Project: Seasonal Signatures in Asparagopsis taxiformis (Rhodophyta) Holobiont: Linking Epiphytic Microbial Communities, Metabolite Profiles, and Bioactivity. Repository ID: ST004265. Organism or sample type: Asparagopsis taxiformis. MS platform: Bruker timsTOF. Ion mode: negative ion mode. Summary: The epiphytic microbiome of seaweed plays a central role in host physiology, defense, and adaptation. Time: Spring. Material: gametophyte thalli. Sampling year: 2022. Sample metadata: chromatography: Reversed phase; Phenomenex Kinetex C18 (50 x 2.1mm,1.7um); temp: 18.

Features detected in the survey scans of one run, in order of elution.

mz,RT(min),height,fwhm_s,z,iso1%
584.291,9.09,3.2e3,9,-,-
635.151,9.09,2.4e3,51,-,-
470.290,9.09,1.5e3,28,-,-
541.250,9.13,3.6e3,9,-,-
435.310,9.13,2.6e3,46,-,-
495.368,9.13,2.4e3,23,-,-
355.286,9.13,2.0e3,19,-,-
573.235,9.13,2.0e3,25,-,-
779.437,9.13,1.6e3,11,-,-
463.345,9.13,1.5e3,13,-,-
683.137,9.13,1.4e3,42,-,-
473.303,9.13,1.4e3,19,-,-
349.237,9.16,3.5e3,9,-,-
689.520,9.16,2.6e3,9,-,-
445.332,9.16,2.4e3,13,-,-
339.208,9.16,2.2e3,8,-,-
483.369,9.16,1.8e3,53,-,-
476.275,9.16,1.8e3,27,-,-
417.301,9.16,1.8e3,19,-,-
321.243,9.16,1.6e3,11,-,-
583.287,9.19,3.8e3,15,-,-
571.268,9.19,2.9e3,6,-,-
403.288,9.19,2.1e3,77,-,-
603.283,9.19,1.8e3,23,-,-
461.363,9.22,2.5e3,28,-,-
565.253,9.22,1.5e3,21,-,-
499.364,9.25,3.2e3,8,-,-
501.379,9.25,2.0e3,47,-,-
122.969,9.25,1.6e3,34,-,-
506.293,9.28,3.7e3,25,-,-
460.347,9.28,3.7e3,8,-,-
559.238,9.28,2.1e3,32,-,-
711.423,9.28,1.4e3,8,-,-
469.354,9.28,1.2e3,13,-,-
437.327,9.31,4.3e3,19,-,-
443.122,9.31,3.8e3,8,-,-
479.098,9.31,3.4e3,8,-,-
410.266,9.31,3.3e3,68,-,-
391.262,9.31,3.2e3,9,-,-
381.337,9.31,3.2e3,13,-,-
425.363,9.31,3.1e3,23,-,-
453.322,9.31,2.3e3,30,-,-
601.288,9.31,1.7e3,17,-,-
455.273,9.34,4.1e3,40,-,-
343.192,9.34,3.8e3,13,-,-
713.438,9.34,2.2e3,11,-,-
540.255,9.38,3.9e3,11,-,-
745.432,9.41,3.7e3,11,-,-
521.268,9.41,3.5e3,36,-,-
527.243,9.41,3.2e3,19,-,-
589.256,9.41,3.0e3,19,-,-
529.411,9.41,2.6e3,17,-,-
127.001,9.41,2.5e3,76,-,-
299.027,9.41,2.4e3,13,-,-
575.246,9.41,2.4e3,8,-,-
577.179,9.41,2.2e3,9,-,-
471.274,9.41,1.6e3,43,-,-
515.394,9.41,1.4e3,9,-,-
254.220,9.41,1.4e3,13,-,-
171.103,9.41,1.2e3,19,-,-
493.352,9.44,3.1e3,28,-,-
282.281,9.44,2.5e3,47,-,-
237.916,9.44,2.5e3,64,-,-
525.212,9.44,2.3e3,91,-,-
547.277,9.44,2.2e3,15,-,-
573.244,9.44,2.2e3,23,-,-
529.241,9.44,2.0e3,8,-,-
523.215,9.44,1.7e3,13,-,-
565.246,9.44,1.5e3,13,-,-
769.453,9.44,1.4e3,13,-,-
599.180,9.44,1.4e3,25,-,-
351.253,9.44,1.3e3,11,-,-
599.280,9.44,1.3e3,11,-,-
387.289,9.44,1.2e3,11,-,-
238.913,9.47,4.1e3,83,-,-
553.136,9.47,3.9e3,11,-,-
369.338,9.47,3.9e3,11,-,-
652.287,9.47,2.8e3,11,-,-
563.250,9.47,2.6e3,66,-,-
140.986,9.47,2.2e3,25,-,-
741.413,9.47,2.2e3,41,-,-
555.307,9.47,1.9e3,42,-,-
345.283,9.47,1.9e3,118,-,-
733.469,9.47,1.9e3,28,-,-
546.282,9.47,1.8e3,15,-,-
555.389,9.47,1.8e3,11,-,-
705.436,9.47,1.7e3,66,-,-
176.950,9.47,1.6e3,19,-,-
441.326,9.47,1.6e3,15,-,-
457.259,9.47,1.5e3,41,-,-
612.272,9.47,1.5e3,8,-,-
591.336,9.47,1.3e3,9,-,-
456.275,9.47,1.2e3,13,-,-
491.257,9.50,3.9e3,9,-,-
671.091,9.50,3.8e3,8,-,-
549.315,9.50,3.7e3,15,-,-
751.444,9.50,3.6e3,43,1,50
465.362,9.50,3.2e3,11,-,-
527.269,9.50,3.1e3,15,-,-
675.087,9.50,2.8e3,8,-,-
763.441,9.50,2.2e3,64,-,-
317.213,9.50,1.9e3,30,-,-
489.296,9.50,1.8e3,8,-,-
517.354,9.50,1.6e3,25,-,-
473.327,9.50,1.5e3,26,-,-
309.243,9.50,1.4e3,15,-,-
487.344,9.50,1.4e3,36,-,-
761.427,9.50,1.4e3,13,-,-
701.442,9.53,4.3e3,15,1,51
471.369,9.53,3.1e3,47,-,-
223.134,9.53,2.6e3,13,-,-
637.111,9.53,2.2e3,8,-,-
445.332,9.53,2.1e3,17,-,-
518.393,9.53,2.0e3,26,-,-
325.312,9.53,1.8e3,62,-,-
537.391,9.53,1.6e3,23,-,-
720.297,9.56,3.0e3,9,-,-
328.286,9.56,2.2e3,8,-,-
463.344,9.56,1.7e3,43,-,-
515.238,9.56,1.2e3,17,-,-
647.304,9.56,1.2e3,17,-,-
503.272,9.60,4.3e3,21,-,-
403.323,9.60,3.1e3,38,-,-
511.256,9.60,3.0e3,19,-,-
535.301,9.60,2.9e3,15,-,-
445.405,9.60,2.9e3,25,-,-
513.254,9.60,2.5e3,15,-,-
435.298,9.60,2.3e3,74,-,-
521.283,9.60,2.3e3,13,-,-
687.426,9.60,1.7e3,21,-,-
549.280,9.63,3.0e3,21,-,-
443.353,9.63,2.5e3,24,-,-
419.317,9.63,2.4e3,43,-,-
421.282,9.63,2.0e3,85,-,-
378.297,9.63,1.2e3,11,-,-
733.433,9.66,4.4e3,17,1,41
653.428,9.66,2.9e3,23,-,-
565.150,9.66,2.5e3,15,-,-
529.172,9.66,2.4e3,15,-,-
457.369,9.66,2.4e3,15,-,-
567.148,9.66,1.9e3,13,-,-
445.355,9.66,1.2e3,9,-,-
627.188,9.69,2.6e3,17,-,-
625.560,9.69,2.5e3,13,-,-
499.255,9.69,2.4e3,21,-,-
463.277,9.69,2.3e3,25,-,-
499.220,9.69,2.1e3,11,-,-
633.219,9.69,1.7e3,19,-,-
571.242,9.69,1.6e3,11,-,-
299.202,9.69,1.6e3,25,-,-
409.332,9.69,1.6e3,13,-,-
523.337,9.69,1.2e3,9,-,-
501.219,9.72,2.7e3,17,-,-
381.374,9.72,1.9e3,25,-,-
124.991,9.72,1.9e3,13,-,-
556.302,9.75,4.2e3,19,1,37
391.021,9.75,3.6e3,19,-,-
743.419,9.75,3.4e3,17,1,48
666.303,9.75,2.5e3,19,-,-
753.458,9.75,2.4e3,55,1,58
537.382,9.75,2.4e3,21,-,-
523.365,9.75,2.3e3,15,-,-
435.312,9.75,2.2e3,9,-,-
677.282,9.75,2.1e3,15,-,-
561.279,9.75,2.0e3,21,-,-
678.278,9.75,2.0e3,15,-,-
345.016,9.75,1.9e3,8,-,-
679.276,9.75,1.7e3,45,-,-
407.316,9.75,1.5e3,23,-,-
813.718,9.75,1.4e3,8,-,-
324.291,9.75,1.3e3,11,-,-
533.285,9.79,4.3e3,13,-,-
535.284,9.79,4.2e3,9,-,-
551.281,9.79,4.2e3,9,-,-
405.037,9.79,3.5e3,17,-,-
563.295,9.79,3.2e3,28,-,-
536.294,9.79,3.0e3,21,-,-
429.338,9.79,1.9e3,17,-,-
565.248,9.79,1.3e3,9,-,-
488.258,9.82,4.3e3,17,-,-
612.273,9.82,4.1e3,11,-,-
332.297,9.82,3.3e3,23,-,-
565.296,9.82,3.0e3,13,-,-
448.243,9.82,2.1e3,9,-,-
305.004,9.82,2.1e3,11,-,-
719.415,9.82,1.6e3,11,-,-
597.488,9.82,1.4e3,19,-,-
481.303,9.85,3.1e3,125,-,-
575.255,9.85,2.8e3,8,-,-
573.256,9.85,2.4e3,8,-,-
505.355,9.85,2.0e3,53,-,-
495.367,9.85,2.0e3,32,-,-
585.276,9.85,2.0e3,13,-,-
468.252,9.85,1.8e3,8,-,-
661.235,9.88,3.6e3,24,-,-
439.343,9.88,1.6e3,15,-,-
925.843,9.91,4.3e3,7,-,-
731.451,9.91,4.2e3,7,-,-
351.253,9.91,3.6e3,7,-,-
442.266,9.91,2.3e3,72,-,-
